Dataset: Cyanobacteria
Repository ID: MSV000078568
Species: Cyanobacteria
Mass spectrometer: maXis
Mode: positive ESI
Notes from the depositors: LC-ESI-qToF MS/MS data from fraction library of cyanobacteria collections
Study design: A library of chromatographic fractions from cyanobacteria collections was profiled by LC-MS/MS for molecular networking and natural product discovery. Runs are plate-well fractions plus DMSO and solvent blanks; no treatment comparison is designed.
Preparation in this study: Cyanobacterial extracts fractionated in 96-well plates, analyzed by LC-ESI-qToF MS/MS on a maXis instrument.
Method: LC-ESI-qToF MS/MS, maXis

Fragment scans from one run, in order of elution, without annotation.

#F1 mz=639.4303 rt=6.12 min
301.1414	100
381.1230	100
226.9533	72
361.2371	69
494.1305	64
289.1238	59
379.1830	58
343.1423	55
361.1981	55
310.1635	53
329.0372	52
137.0234	50
221.0861	50
358.2347	49
329.2069	48
344.1584	48
593.1111	48
179.9124	47
243.0515	47
321.1441	47
335.1074	47
363.2521	47
406.2065	47
594.8619	47
285.1450	45
363.1742	45
195.1448	44
271.0986	44
359.2423	44
554.8063	44
339.2509	43
365.2553	43
458.6523	43
360.2606	42
361.1161	42
302.9481	41

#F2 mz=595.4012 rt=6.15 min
317.1149	100
318.1183	52
301.1369	30
299.1400	20
409.2925	18
359.0827	17
361.8520	17
321.1990	16
510.1965	16
557.3779	16
225.0747	16
315.2269	16
405.1885	16
431.0684	16
123.0780	15
191.1102	15
317.2406	15
427.2017	15
437.2504	15
577.4274	14
593.4353	14
295.1267	14
317.2051	13
477.1169	13
539.1833	13
183.1000	13
318.9477	13
483.7816	13
222.9333	13
244.0981	13
275.1073	13
475.3755	13
559.1458	13
321.1733	12
252.0682	12
471.2844	12

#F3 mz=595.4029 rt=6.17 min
317.1143	100
318.1188	29
301.1387	26
315.1908	23
509.2798	22
319.1074	20
320.1161	19
95.8773	17
433.7994	17
360.2715	17
409.1597	14
302.1555	14
379.2528	14
127.0444	14
316.9004	14
167.1076	13
561.3972	13
173.8863	13
445.2298	13
492.2039	13
186.0875	13
324.1465	12
510.2749	12
239.1245	12
315.2285	12
341.1449	12
472.6937	11
250.9290	11
387.2465	11
411.2191	11
335.1256	11
462.8725	11
319.2071	10
385.1817	10
153.0497	10
166.9996	10

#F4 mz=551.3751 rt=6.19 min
549.3687	100
271.1460	91
273.1453	89
549.3507	89
453.2054	87
461.1362	83
376.1515	81
162.0608	80
167.0742	80
205.1237	77
434.2184	77
169.1072	74
402.6532	74
485.3543	74
548.2985	74
138.0596	73
190.0719	73
261.1052	73
498.7952	73
223.0939	71
532.2979	71
300.1735	70
373.1626	70
526.9856	70
223.1652	69
544.2319	69
242.9276	67
246.1014	67
392.2555	66
415.8932	66
278.1722	64
409.2927	64
411.9016	63
433.1492	63
466.8499	63
492.1644	63

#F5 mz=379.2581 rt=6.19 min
301.1416	100
302.1488	14
225.1614	10
377.2309	9
377.2573	8
95.0510	7
269.1953	6
377.1981	6
105.0375	6
287.2121	6
361.2368	6
315.2060	6
123.1188	6
319.1389	6
189.1320	6
282.9050	6
88.9949	5
183.0645	5
272.1154	5
341.2663	5
251.9767	5
344.2254	5
300.1838	5
107.0457	5
222.9691	5
143.0871	5
158.9649	5
281.1939	5
363.2578	5
150.9082	5
276.1977	5
319.2366	5
360.2263	5
375.0177	5
144.0695	4
197.1460	4

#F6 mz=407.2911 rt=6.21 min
405.2626	100
345.1258	61
253.8912	53
236.0680	51
329.6511	48
327.1233	48
363.3448	48
133.0870	47
234.0559	47
377.2210	47
322.0933	46
355.1830	46
180.0833	45
231.9630	45
246.1793	45
340.1862	45
228.1180	43
245.1376	43
173.0868	42
239.0998	41
93.0728	40
100.1123	40
213.0911	39
223.1317	39
308.1622	39
359.2599	39
159.1179	38
310.1460	38
334.0991	38
367.0106	38
381.9625	38
389.6899	38
267.1877	38
264.1680	37
315.1873	37
385.7169	37

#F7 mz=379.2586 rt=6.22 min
301.1399	100
377.2466	23
361.2390	17
303.1568	14
297.1985	13
302.1466	13
287.1748	12
182.0890	12
345.2404	11
299.3292	11
322.1898	11
210.1068	11
211.1464	11
281.0903	11
105.0722	11
169.1123	11
317.2071	11
222.1377	10
247.1325	10
346.2431	10
143.0894	10
161.1020	10
207.1349	10
289.1678	10
133.1013	10
143.0680	10
155.0899	10
159.1154	10
213.1259	10
285.2559	10
321.1227	10
128.0580	9
298.1358	9
315.1952	9
359.2249	9
196.1440	9

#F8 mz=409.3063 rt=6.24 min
407.2746	100
301.1417	20
371.1642	13
365.1939	7
329.2076	6
266.1411	6
361.2310	6
233.1068	5
268.7510	5
281.1301	5
158.8743	5
195.0362	5
245.1732	5
305.1754	5
163.1110	5
352.1738	5
173.0003	5
255.1768	4
319.1001	4
311.1645	4
127.0353	4
151.1084	4
407.1546	4
141.0212	4
178.1098	4
273.1861	4
211.1404	4
238.9150	4
344.0431	4
173.8519	4
176.0444	4
233.1918	4
161.0539	4
273.0645	4
350.3278	4
406.2751	4

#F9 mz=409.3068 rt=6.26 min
407.2740	100
301.1401	23
329.2105	23
223.1301	22
331.1879	15
129.0663	14
330.2090	13
233.1127	12
177.0940	12
396.1027	12
262.1469	11
330.9924	11
113.0612	11
359.2254	11
171.0766	11
358.0383	11
223.0934	10
376.2741	10
251.1241	10
379.1243	10
169.1120	10
202.1021	10
305.1838	10
375.2184	10
381.1263	10
155.1119	9
380.1983	9
148.0855	9
300.2108	9
112.0458	9
205.2230	9
215.1173	9
227.1569	9
326.1590	9
392.3138	9
185.1112	9

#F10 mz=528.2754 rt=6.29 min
301.1381	100
263.1208	97
464.2641	92
389.2651	83
249.1790	76
167.0610	75
97.0929	72
281.1899	69
249.1294	65
357.1257	64
385.1810	64
195.0639	62
336.2589	62
356.1183	62
205.1119	61
432.1756	61
248.0683	58
412.6885	58
419.2184	55
306.9368	53
454.2810	53
210.1064	52
287.0901	52
355.1112	52
372.1154	52
129.9904	51
343.8842	51
365.2015	51
417.1675	51
463.2999	51
147.1016	49
235.1286	49
253.1280	49
378.0518	49
136.0512	48
255.1194	48

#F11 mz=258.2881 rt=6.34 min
256.2619	100
218.0788	82
236.9432	74
256.3014	69
190.1728	56
207.1107	52
202.0793	48
214.9216	45
215.0208	40
133.0998	39
172.0826	39
239.1854	39
242.1335	38
105.0678	37
172.0538	37
170.0914	36
183.0619	35
189.1614	35
169.0585	34
197.9704	33
232.9303	33
147.0436	32
227.0789	32
227.1327	32
130.0765	31
202.0482	31
253.0796	31
217.1298	30
219.1017	30
235.0976	30
137.0953	29
169.1403	28

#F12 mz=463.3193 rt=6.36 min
461.2529	100
333.1958	39
398.1008	34
301.7328	32
319.1884	31
241.1621	30
290.1255	29
419.1918	29
334.1689	29
336.6637	29
221.1181	28
304.1711	28
323.0646	28
340.8610	28
443.2155	28
317.1440	28
363.1732	28
417.1386	28
111.0348	27
309.1822	27
207.0627	26
379.2053	26
277.1865	25
338.1733	25
417.2419	25
421.1964	25
441.7629	25
161.0965	25
382.1093	25
171.0611	24
223.0664	24
233.1185	24
401.1678	24
454.0303	24
143.0867	24
249.8829	24

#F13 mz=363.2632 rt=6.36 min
361.2318	100
235.1281	81
250.0874	58
153.0714	50
281.2130	50
197.1257	47
226.9520	46
232.1018	46
294.1353	46
325.2285	45
78.0173	44
239.1730	44
317.0447	43
342.1922	43
315.1944	42
97.0418	41
277.7433	40
105.0698	39
210.9551	39
231.1297	39
212.9918	38
328.1165	38
331.1549	38
256.0894	38
279.1944	38
72.0036	37
183.0780	37
283.1718	37
121.0670	35
297.2046	35
120.0881	34
159.0823	34
199.1059	34

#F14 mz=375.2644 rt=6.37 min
235.1159	100
373.1564	85
166.0746	84
373.2805	84
249.1408	82
137.0579	81
187.0056	81
329.2602	79
325.0060	76
196.1212	75
131.0838	74
173.1413	72
203.1414	72
58.9606	71
217.1151	71
64.0598	68
165.0709	68
173.0947	68
263.1689	68
295.1700	68
169.1014	66
271.2159	66
288.9163	65
167.0840	63
228.2105	63
315.1343	63
147.0291	62
213.1486	62
242.1644	62
294.8866	62
105.0698	60
253.1523	60
315.2721	60
125.0891	59
129.0911	59
163.0726	59

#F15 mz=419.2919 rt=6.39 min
417.2681	100
293.1364	28
227.1358	28
416.2431	25
350.8900	25
188.0821	22
401.3036	22
221.1626	21
223.1379	21
267.1839	21
319.0891	21
176.1155	21
149.9925	20
253.1493	19
321.1541	19
218.1603	19
359.2197	19
196.1241	18
352.9099	18
354.7474	18
376.0193	18
343.1465	17
347.2221	17
398.2083	17
416.3152	17
264.1158	17
105.0128	17
135.1174	17
138.0639	17
141.0659	17
202.8921	17
222.0750	17
293.1910	17
323.1685	17
399.2334	17
152.9854	16

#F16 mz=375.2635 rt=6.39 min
299.1255	100
185.1274	97
203.1416	90
211.1518	90
295.1793	90
159.1075	85
219.7503	84
261.1425	82
232.1020	79
364.0386	79
263.1949	77
155.0896	76
171.1208	76
187.1146	74
329.1882	74
107.9656	71
205.0918	71
249.0910	71
261.1168	71
157.0260	69
214.0969	68
278.2246	68
281.1904	68
199.1061	66
315.2264	66
131.0862	65
207.1402	65
262.8883	65
317.2222	65
161.0916	63
331.1624	63
347.2837	63
305.9091	61
309.1054	61
332.1808	61
253.1525	60

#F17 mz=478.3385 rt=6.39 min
434.2580	100
330.2071	84
165.0659	72
404.1909	69
435.2500	66
429.1690	65
253.1082	60
203.0848	59
220.1340	59
413.2545	59
117.0697	58
272.1705	57
287.1270	57
292.9355	55
449.2756	55
351.2256	53
475.7997	53
253.0512	52
385.9037	52
287.1675	51
459.3079	51
191.1428	50
184.1783	49
290.9125	48
467.2486	48
127.1115	47
97.0635	45
336.0837	45
475.2882	45
279.1115	44
427.2008	43
277.1734	41
285.1343	41
334.1857	41
344.2310	41
373.2039	41

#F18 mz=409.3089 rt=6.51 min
407.2768	100
223.1327	37
263.1255	30
301.1452	22
313.1861	21
371.1612	20
250.0643	17
117.0734	16
226.1491	16
121.1037	15
225.9187	15
105.0653	15
369.8842	14
125.9782	14
304.0484	13
391.1813	13
249.1055	13
163.0770	13
195.1212	13
285.2136	13
145.0661	12
224.1359	12
271.0607	12
289.1523	12
347.2152	12
348.1429	12
210.0649	12
135.0579	12
167.1038	12
231.1499	12
233.1449	12
378.2743	12
404.9333	12
107.9651	11
328.2341	11
381.3496	11

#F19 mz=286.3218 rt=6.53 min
284.3317	100
137.0645	50
136.1249	47
225.9279	46
220.9309	45
243.0996	40
97.0983	37
159.1395	37
173.0910	37
127.0078	35
159.0391	34
238.1700	33
264.0208	33
91.0560	32
284.2986	32
188.9502	31

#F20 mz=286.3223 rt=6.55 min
284.2907	100
220.9344	32
284.3261	28
101.0017	18
243.1339	18
278.0577	18
237.1854	18
280.9320	18
149.0527	18
235.0878	18
239.0647	18
263.9725	18
187.0785	17
185.1376	16
252.2027	16
267.2090	16
270.0791	16
284.2213	16
169.1010	15
162.0623	15
197.0134	15
125.1311	15
127.1088	15
222.9023	15
231.1412	15
241.1645	15
131.0834	14
199.0633	14
215.8730	14
255.2106	14
268.0489	14
107.0883	14
135.0799	14
179.1782	14
203.0019	14
265.8965	14

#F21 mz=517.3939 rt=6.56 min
515.3694	100
135.0452	95
319.1591	93
173.1147	88
438.8639	83
371.1526	82
208.1603	80
321.0638	77
256.0728	73
423.1495	73
356.8857	70
233.1118	67
270.0464	63
167.0038	62
353.1588	62
415.2862	60
459.3020	60
513.2456	60
261.1416	58
171.1002	52
515.2524	52

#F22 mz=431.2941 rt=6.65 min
429.3140	100
329.1729	69
226.9486	68
249.1136	68
285.1030	40
341.1814	39
317.9727	37
429.2622	36
203.1294	35
177.0535	33
401.2780	33
179.1488	30
339.1463	30
358.2438	30
389.1260	29
144.0709	28
429.2037	28
263.1680	28
338.1576	28
345.2346	28
373.2523	28
397.2463	27
348.9530	27
350.1845	27
415.6754	27
153.0561	26
266.0878	26
364.4245	26
194.0832	25
208.9505	25
267.1633	25
345.1126	25
393.2901	25
247.1247	25
248.1302	25
287.1562	25

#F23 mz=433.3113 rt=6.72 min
431.2740	100
329.1747	14
347.1855	8
430.2593	8
265.0272	7
395.8234	7
248.1125	7
249.1067	7
297.1038	7
379.8705	7
319.2938	6
403.2573	6
431.1107	6
357.7014	6
241.1271	6
308.1845	6
208.1026	6
247.1339	6
431.7746	6
197.1165	6
241.1518	6
226.9489	6
307.1570	6
341.0800	6
344.2257	6
345.2565	6
404.2449	6
250.1052	6
236.1015	5
415.2735	5
427.1617	5
146.0986	5
157.2074	5
196.1288	5
200.0384	5
334.9120	5

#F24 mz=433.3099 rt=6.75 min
431.2776	100
226.9548	19
247.1305	19
329.1712	15
265.1308	12
374.1828	11
107.0840	11
141.1621	11
208.1082	10
253.7245	10
192.0728	10
267.1643	10
291.1147	10
389.1373	10
376.1716	10
412.2174	10
194.0879	10
207.1276	10
352.8927	10
346.1443	9
358.2471	9
361.7660	9
335.9469	9
390.1428	9
423.5009	9
267.1239	9
331.2249	9
193.0863	9
241.2290	9
251.1258	9
334.1148	9
337.2028	9
387.2475	9
95.0852	8
161.0932	8
164.0720	8

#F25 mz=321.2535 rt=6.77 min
277.2147	100
319.2239	43
278.2218	42
133.0980	35
107.0865	31
302.2017	30
193.0724	28
235.1310	26
163.1136	25
194.0996	25
208.1140	25
263.1805	25
218.0327	25
249.1462	24
259.2083	24
260.1708	24
260.9868	24
319.1913	24
183.1390	23
145.1009	23
154.1114	23
198.9366	23
212.9937	23
261.8200	23
123.1134	22
157.0988	22
167.1423	22
312.2288	22
146.1057	22
166.0943	22
180.1060	22
203.1490	22
220.1357	22
280.0716	22
175.1125	21
247.2402	21

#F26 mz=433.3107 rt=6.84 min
431.2779	100
331.1886	54
167.0668	35
158.9669	31
289.1273	27
249.1138	25
207.0995	25
371.2152	23
312.3034	23
263.1657	20
294.9505	19
318.2068	19
368.8786	19
248.1329	19
316.1478	18
431.4038	18
253.1387	18
332.1921	18
335.1817	17
367.2332	17
243.1306	17
321.2459	17
358.7410	17
209.1115	16
226.9518	16
333.1919	16
343.4215	16
363.2416	16
375.1114	16
377.2882	16
387.1852	16
288.9258	15
318.2423	15
302.1535	15
216.1828	15
411.0833	15

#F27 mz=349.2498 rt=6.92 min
347.1815	100
301.2174	86
347.3077	84
303.2230	76
195.1767	72
333.0426	72
101.0655	70
145.0996	70
332.1172	70
105.0693	66
161.1286	66
347.0148	66
319.2204	65
347.2281	65
135.1166	63
257.1848	63
306.2068	63
234.1485	62
218.2002	61
306.2799	61
202.2367	58
243.0559	56
287.1929	56
347.2743	56
143.1050	55
253.1954	55
311.1853	54
159.1167	52
246.2711	52
289.1690	52
188.9144	51
235.0903	51
271.1818	51
302.2259	51
312.2534	51
217.1580	49

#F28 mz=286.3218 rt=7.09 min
284.3300	100
220.9330	37
225.0554	20
225.1693	18
273.6981	18
209.1001	17
213.1624	17
264.1049	17
221.1587	16
185.9886	16
121.1016	15
165.0524	15
267.0852	15
139.1129	14
255.2168	14
79.9143	14
111.1183	14
181.9429	14
268.2957	14
253.1895	14
244.1401	13
265.8931	13
269.0792	13
265.2510	13
142.9458	13
251.2365	13
193.0146	12
234.0514	12
269.2984	12
137.0598	12
284.2032	12
284.2901	12
106.0898	12

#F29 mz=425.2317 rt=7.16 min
143.8203	100
184.0938	100
372.6797	86
288.9209	84
359.2426	83
289.9246	81
111.0847	79
273.1058	79
296.2096	78
311.2876	78
315.2004	78
423.3079	75
159.1144	73
161.0985	71
367.0923	71
176.9503	70
423.4359	70
204.1432	68
251.1766	68
318.8640	68
356.2242	67
422.2574	67
423.2148	67
125.9845	65
209.1173	65
220.9310	63
225.0614	63
392.0874	63
240.9327	62
361.2557	62
397.7105	62
115.1096	60
137.0552	60
177.0906	60
146.9876	59
249.8663	59

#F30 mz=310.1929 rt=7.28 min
228.1021	100
229.1054	17
249.1346	12
280.0927	11
150.0288	11
156.1170	10
219.8709	9
258.8864	9
278.1412	9
269.0081	9
306.9362	9
153.0467	8
229.1944	8
230.1000	8
253.1078	8
279.2242	8
147.0531	8
195.0691	8
277.2161	8
194.1170	7
246.1061	6
180.1332	6

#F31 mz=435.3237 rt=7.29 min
433.2902	100
289.1401	42
243.0723	25
283.2520	25
262.1560	24
291.1538	23
189.0546	23
251.1236	22
416.0335	22
372.2621	21
394.1400	21
295.2009	20
372.2198	20
165.1219	20
288.9310	20
357.2511	20
415.3235	20
105.0718	19
380.3916	19
80.9586	19
389.2448	19
168.0678	18
410.0643	18
145.0618	18
301.1351	18
357.2022	18
97.1104	18
390.8482	17
416.9716	17
181.0988	15
238.8744	15
287.1839	15
290.1451	15
338.2280	15
375.1125	15
347.1740	11

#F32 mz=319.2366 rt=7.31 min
317.2067	100
317.2445	31
275.1922	30
275.1163	22
286.1025	22
215.0994	21
252.7186	21
306.1524	21
153.0714	20
182.9890	20
214.1141	20
243.0476	20
268.9331	20
281.1628	20
114.1044	19
301.2110	18
188.1256	18
165.8079	17
279.0912	17
177.1573	17
268.9690	17
167.9157	17
230.8937	17
317.1406	17
259.1234	16
295.1907	16
196.0877	16
240.1094	16
269.2432	16
160.0878	15
239.1668	15
249.1378	15
281.1928	15
140.9145	14
217.1208	14
239.1055	14

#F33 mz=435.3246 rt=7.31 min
433.2906	100
289.1426	20
167.0684	11
367.2246	11
258.1729	11
152.0489	10
271.0912	10
293.1327	10
403.2867	9
135.0478	9
138.8435	9
147.0652	9
301.1341	9
398.1919	9
405.1230	8
292.1591	8
433.2055	8
163.1411	8
207.0311	8
227.0905	8
337.2365	8
387.4019	8
313.1978	7
332.1840	7
387.1669	7
432.7625	7
433.2491	7
337.0434	7

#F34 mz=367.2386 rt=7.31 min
365.2592	100
325.2161	96
293.2035	53
327.1929	48
209.1237	42
274.1468	37
326.2123	37
232.9392	35
346.1902	32
136.9787	32
158.9693	32
152.0145	31
305.2478	31
326.2842	31
168.0859	30
301.2130	30
177.0938	30
299.9758	29
323.1753	29
329.1751	29
344.2343	29
350.3344	29
343.2308	28
365.2199	27
143.9687	27
259.1907	27
261.8115	26
297.1358	26
107.0823	25
188.0191	25
206.8279	25
315.9967	25

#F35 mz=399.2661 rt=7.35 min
319.2220	100
286.3208	79
369.2365	79
199.9768	54
320.1625	53
200.9516	50
371.8699	50
301.1340	49
329.1822	49
338.2054	49
101.0577	48
231.0686	46
341.2063	46
361.2787	46
193.0507	45
343.1661	45
184.1156	44
281.2490	43
387.2287	43
231.1412	41
251.1585	41
289.0986	41
381.1950	40
397.2572	40
100.1356	39
213.7615	39
354.2853	39
373.1603	39
153.0883	38
162.0852	38
175.1102	38
187.1443	38
189.0926	38
330.0975	38
337.2243	38
359.1147	38

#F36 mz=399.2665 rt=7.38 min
319.2229	100
341.2105	76
320.2327	61
369.2407	58
213.7530	53
182.0909	50
202.1610	50
283.2600	50
330.6694	49
167.0657	48
383.0935	47
282.0976	44
375.1237	44
397.3938	44
324.2562	43
235.0698	42
381.3972	42
189.1640	41
287.0252	41
321.2328	41
143.0484	40
259.1039	40
261.8015	40
327.1903	40
238.9327	39
382.1943	39
166.0231	38
220.9314	38
332.9493	38
356.7283	37

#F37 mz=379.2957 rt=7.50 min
377.2641	100
301.1375	12
376.2508	12
241.1934	12
164.0832	11
171.0194	10
95.0851	10
263.1693	9
171.2068	9
225.1788	9
299.2049	8
127.0757	8
173.1337	8
171.1183	8
257.1800	8
286.2175	8
329.7230	8
362.2528	8
137.0977	8
163.1109	8
199.1483	8
284.2515	8
341.1958	8
346.1353	8
175.1452	7
266.1215	7
55.9353	7
193.0985	7
334.1642	7
301.2288	7
344.1575	7
195.0223	7
249.2262	7
376.1237	7
251.1904	7
259.2393	7

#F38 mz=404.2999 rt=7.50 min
327.2279	100
402.2683	41
149.0242	40
401.2604	27
179.1443	23
401.3023	22
402.0656	20
325.2123	20
202.1418	19
200.0902	18
283.2593	18
328.2324	18
385.2397	18
161.0589	18
305.2449	18
317.1302	18
402.3609	18
257.1832	17
337.2377	17
377.2205	17
360.1803	16
311.2821	16
129.0551	16
276.9252	16
175.1083	15
379.2019	15
132.9955	15
181.0832	15
205.1233	15
389.1985	15
101.0041	14
370.1849	14
402.3950	12

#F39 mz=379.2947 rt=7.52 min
377.2662	100
223.1300	20
129.0686	14
203.1417	14
187.1147	13
345.1733	13
376.2557	13
153.0002	12
377.1669	12
201.1386	12
301.1935	12
313.2018	12
331.2605	12
195.1223	11
254.1033	11
137.0604	11
181.0858	11
236.1608	11
315.1966	11
151.1108	11
161.0942	11
265.7158	11
145.0669	10
226.1383	10
159.0800	10
159.1101	10
189.1781	10
199.1483	10
225.1161	10
348.7018	10
171.0922	10
205.1233	10
285.2368	10
321.0437	10
150.0974	10
247.1790	10

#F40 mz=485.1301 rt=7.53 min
385.1732	100
479.2526	91
373.1995	83
355.3212	81
482.8052	78
350.8843	76
212.0898	75
253.9923	70
273.0807	68
288.9272	68
363.2533	68
380.1634	67
191.1401	63
164.1163	62
223.1231	62
346.8834	62
149.1335	60
371.1119	60
420.1683	60
440.3259	59
466.3975	59
240.8751	57
463.0172	57
228.0906	56
442.1902	56
483.3387	41
